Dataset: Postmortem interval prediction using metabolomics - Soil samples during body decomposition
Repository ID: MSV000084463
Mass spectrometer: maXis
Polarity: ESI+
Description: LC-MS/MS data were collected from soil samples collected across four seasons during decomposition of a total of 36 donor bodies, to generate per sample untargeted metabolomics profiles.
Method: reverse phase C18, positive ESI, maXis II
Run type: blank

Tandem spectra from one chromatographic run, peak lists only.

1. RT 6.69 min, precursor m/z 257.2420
```text
257.245(100)
111.103(23)
221.199(21)
111.077(19)
239.142(12)
241.139(12)
167.055(12)
239.188(11)
111.998(9)
155.876(7)
165.038(5)
131.095(4)
```

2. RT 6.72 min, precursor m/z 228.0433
```text
228.041(100)
153.009(11)
97.092(10)
195.038(10)
165.108(6)
207.999(6)
193.129(5)
158.963(2)
```

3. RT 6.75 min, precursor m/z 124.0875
```text
124.088(100)
124.042(11)
123.026(9)
123.117(4)
```

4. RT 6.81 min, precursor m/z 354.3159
```text
354.319(100)
331.300(55)
332.306(21)
313.291(18)
99.063(16)
349.310(14)
97.031(10)
314.293(9)
113.078(9)
315.265(8)
232.096(8)
93.039(7)
230.112(7)
141.143(7)
135.076(7)
233.081(7)
103.059(7)
195.077(6)
242.150(6)
264.962(6)
235.037(6)
139.112(6)
```

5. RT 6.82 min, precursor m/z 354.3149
```text
331.298(100)
332.300(18)
313.293(14)
117.079(12)
167.101(8)
351.313(8)
331.235(7)
349.327(7)
79.015(6)
253.296(6)
333.308(6)
275.247(6)
329.283(6)
295.271(6)
163.079(6)
97.049(5)
149.103(5)
275.165(5)
135.099(5)
127.102(5)
169.876(5)
96.017(5)
```

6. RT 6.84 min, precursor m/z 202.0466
```text
202.049(100)
125.096(16)
104.030(5)
148.878(4)
```

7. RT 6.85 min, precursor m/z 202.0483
```text
175.160(100)
156.129(20)
```

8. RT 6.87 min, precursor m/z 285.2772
```text
285.278(100)
109.070(34)
283.174(28)
245.174(21)
117.081(20)
146.118(19)
85.099(16)
267.151(13)
238.217(11)
244.156(10)
```

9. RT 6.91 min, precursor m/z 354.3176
```text
354.318(100)
331.301(88)
332.303(21)
313.282(14)
314.290(9)
99.065(8)
349.312(7)
143.093(6)
77.002(5)
95.019(5)
289.253(5)
113.081(5)
233.088(5)
241.135(4)
350.306(4)
111.104(4)
147.061(4)
333.328(4)
332.209(4)
103.058(4)
175.114(4)
177.079(4)
```

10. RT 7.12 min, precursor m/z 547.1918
```text
337.105(100)
338.107(24)
233.078(15)
234.086(7)
531.457(6)
491.082(5)
340.133(4)
487.382(4)
337.197(3)
```

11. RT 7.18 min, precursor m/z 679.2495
```text
365.133(100)
337.105(75)
366.138(21)
338.106(14)
367.147(4)
```

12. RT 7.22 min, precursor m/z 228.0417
```text
228.042(100)
98.103(5)
169.058(5)
127.102(5)
90.975(4)
```

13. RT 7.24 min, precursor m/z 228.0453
```text
228.047(100)
209.160(8)
136.082(7)
212.095(5)
```

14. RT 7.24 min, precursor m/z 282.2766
```text
282.275(100)
280.255(20)
265.255(19)
247.248(19)
100.078(18)
114.088(17)
179.090(17)
266.252(16)
135.120(16)
177.161(14)
263.235(14)
127.074(12)
247.075(10)
182.118(9)
```

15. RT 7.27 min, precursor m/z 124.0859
```text
124.087(100)
106.073(8)
```

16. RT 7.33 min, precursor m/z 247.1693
```text
124.082(100)
247.167(73)
165.096(12)
125.083(6)
141.865(5)
124.058(3)
```

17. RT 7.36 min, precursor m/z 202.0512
```text
183.128(100)
```

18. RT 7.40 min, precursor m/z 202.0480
```text
202.046(100)
178.993(15)
182.052(13)
```

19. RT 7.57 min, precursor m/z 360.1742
```text
163.075(100)
334.306(14)
105.036(12)
163.037(12)
263.237(11)
341.320(9)
305.301(7)
219.197(7)
335.934(7)
215.108(4)
330.204(3)
```

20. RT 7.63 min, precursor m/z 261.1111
```text
244.977(100)
```

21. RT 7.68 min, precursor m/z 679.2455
```text
365.136(100)
337.102(51)
366.136(28)
338.107(11)
337.033(4)
367.142(4)
```

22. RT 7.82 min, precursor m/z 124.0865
```text
124.087(100)
124.038(13)
123.090(4)
123.022(4)
```

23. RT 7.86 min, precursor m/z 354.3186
```text
354.316(100)
331.300(68)
332.308(33)
331.242(13)
313.280(10)
95.030(5)
334.303(5)
95.016(4)
115.049(4)
273.223(4)
315.280(4)
349.309(3)
117.073(3)
165.096(3)
231.216(3)
222.051(3)
148.089(3)
245.234(3)
350.298(3)
332.259(3)
111.096(3)
131.093(3)
```

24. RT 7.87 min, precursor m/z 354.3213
```text
354.319(100)
331.302(62)
313.286(15)
332.305(14)
331.256(8)
95.015(5)
111.120(5)
333.314(5)
349.316(4)
117.072(4)
77.005(4)
349.283(4)
127.093(3)
187.144(3)
163.093(3)
118.078(3)
111.058(3)
340.175(3)
93.038(3)
350.334(3)
246.239(3)
338.304(2)
```

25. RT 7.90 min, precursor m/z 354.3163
```text
354.317(100)
331.303(86)
332.304(21)
313.297(11)
333.315(8)
117.074(7)
349.305(6)
314.301(5)
331.226(5)
99.061(5)
95.016(4)
350.308(4)
97.100(4)
147.086(4)
107.050(4)
147.062(4)
313.266(4)
131.090(3)
90.979(3)
```

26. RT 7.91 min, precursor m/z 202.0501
```text
202.048(100)
168.119(14)
174.053(7)
```

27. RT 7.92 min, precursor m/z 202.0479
```text
202.050(100)
183.104(8)
123.900(4)
```

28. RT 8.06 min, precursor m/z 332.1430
```text
149.060(100)
150.059(12)
89.059(10)
218.071(10)
99.084(8)
207.124(7)
151.102(6)
105.018(6)
205.176(6)
193.122(4)
```

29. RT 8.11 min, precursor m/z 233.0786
```text
233.076(100)
197.141(7)
179.107(4)
87.019(3)
```

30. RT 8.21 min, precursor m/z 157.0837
```text
157.083(100)
156.158(18)
157.044(8)
```

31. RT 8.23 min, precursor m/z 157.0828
```text
157.081(100)
156.079(11)
157.348(3)
```

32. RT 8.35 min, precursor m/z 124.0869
```text
124.086(100)
83.063(1)
```

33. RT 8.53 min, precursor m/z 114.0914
```text
114.091(100)
113.962(33)
114.072(22)
113.078(17)
114.031(12)
```

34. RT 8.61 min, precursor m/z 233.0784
```text
233.076(100)
191.104(11)
205.120(7)
179.111(6)
231.049(4)
```

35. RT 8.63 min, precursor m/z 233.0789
```text
233.080(100)
189.161(7)
190.898(5)
202.057(5)
190.113(4)
```

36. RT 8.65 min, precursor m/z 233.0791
```text
233.077(100)
221.898(6)
190.931(6)
94.087(3)
```

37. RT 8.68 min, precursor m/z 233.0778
```text
190.137(100)
208.869(68)
```

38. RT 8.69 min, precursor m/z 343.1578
```text
163.075(100)
105.032(29)
341.205(17)
164.075(13)
162.996(13)
162.108(9)
341.319(9)
99.072(8)
309.214(8)
321.014(6)
165.047(6)
```

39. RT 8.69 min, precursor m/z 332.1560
```text
149.062(100)
149.033(18)
124.029(15)
149.986(11)
150.033(11)
106.040(11)
91.058(10)
151.067(8)
332.159(7)
105.031(5)
330.195(4)
170.934(3)
132.001(3)
315.117(3)
```

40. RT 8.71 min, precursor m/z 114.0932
```text
114.092(100)
113.104(18)
113.054(11)
```

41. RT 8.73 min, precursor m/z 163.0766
```text
163.077(100)
162.096(22)
163.107(21)
162.121(16)
163.129(5)
```

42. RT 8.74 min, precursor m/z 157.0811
```text
157.084(100)
86.561(13)
```

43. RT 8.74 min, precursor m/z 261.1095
```text
122.076(100)
190.010(75)
258.246(67)
205.049(47)
```

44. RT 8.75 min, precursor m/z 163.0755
```text
163.076(100)
111.031(5)
```

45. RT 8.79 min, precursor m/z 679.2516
```text
365.133(100)
337.105(50)
366.139(21)
663.450(11)
338.107(6)
365.062(6)
439.204(6)
551.328(5)
664.454(5)
495.255(4)
327.076(4)
607.378(3)
```

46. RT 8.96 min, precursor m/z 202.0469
```text
202.048(100)
165.161(7)
160.124(2)
```

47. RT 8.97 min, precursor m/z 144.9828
```text
144.980(100)
121.968(59)
121.905(16)
131.966(15)
103.953(15)
123.966(11)
```

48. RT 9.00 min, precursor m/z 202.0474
```text
202.048(100)
134.044(12)
154.963(5)
178.930(2)
```

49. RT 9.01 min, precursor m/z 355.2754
```text
355.278(100)
353.195(16)
230.102(7)
353.354(6)
353.308(5)
316.054(3)
338.875(3)
```

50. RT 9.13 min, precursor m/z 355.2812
```text
355.279(100)
97.093(11)
272.159(9)
239.085(9)
353.095(8)
297.256(7)
335.199(6)
215.232(3)
353.165(3)
316.171(3)
222.039(2)
```

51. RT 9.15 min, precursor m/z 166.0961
```text
166.100(100)
137.125(26)
124.906(6)
```

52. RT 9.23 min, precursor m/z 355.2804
```text
355.280(100)
279.235(22)
84.077(22)
137.134(21)
353.120(14)
222.047(14)
353.174(14)
353.079(14)
353.244(12)
130.059(10)
236.960(5)
```

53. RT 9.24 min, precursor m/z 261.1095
```text
139.075(100)
146.073(67)
135.120(51)
259.148(44)
```

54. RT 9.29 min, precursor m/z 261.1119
```text
127.107(100)
86.022(73)
119.083(72)
259.221(66)
184.097(61)
243.210(60)
203.036(58)
234.191(57)
245.136(55)
197.873(27)
```

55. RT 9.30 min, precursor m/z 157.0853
```text
157.082(100)
114.073(11)
127.168(4)
```

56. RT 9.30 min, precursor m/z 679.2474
```text
365.135(100)
337.104(42)
366.139(24)
338.106(14)
283.262(8)
367.136(5)
676.613(3)
```

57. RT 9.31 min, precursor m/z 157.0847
```text
157.083(100)
```

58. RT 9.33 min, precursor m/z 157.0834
```text
157.084(100)
99.745(4)
```

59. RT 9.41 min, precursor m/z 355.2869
```text
355.285(100)
165.092(8)
331.883(6)
353.201(5)
353.273(4)
222.046(4)
```

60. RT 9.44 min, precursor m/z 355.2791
```text
355.284(100)
103.074(15)
163.075(11)
273.120(10)
353.080(7)
338.314(5)
```

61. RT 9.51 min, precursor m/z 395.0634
```text
337.108(100)
338.110(55)
377.326(34)
207.213(28)
393.207(28)
158.964(27)
336.995(23)
187.154(23)
265.101(23)
80.952(21)
338.140(21)
195.122(21)
284.261(19)
214.125(17)
196.136(16)
283.822(14)
393.320(12)
173.112(10)
378.839(10)
375.859(9)
317.235(8)
242.283(8)
```

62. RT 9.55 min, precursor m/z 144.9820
```text
121.966(100)
144.980(94)
123.961(13)
121.895(8)
```

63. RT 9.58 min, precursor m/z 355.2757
```text
355.273(100)
267.096(18)
95.089(15)
353.249(15)
353.157(15)
207.124(11)
253.163(11)
233.069(10)
318.751(9)
```
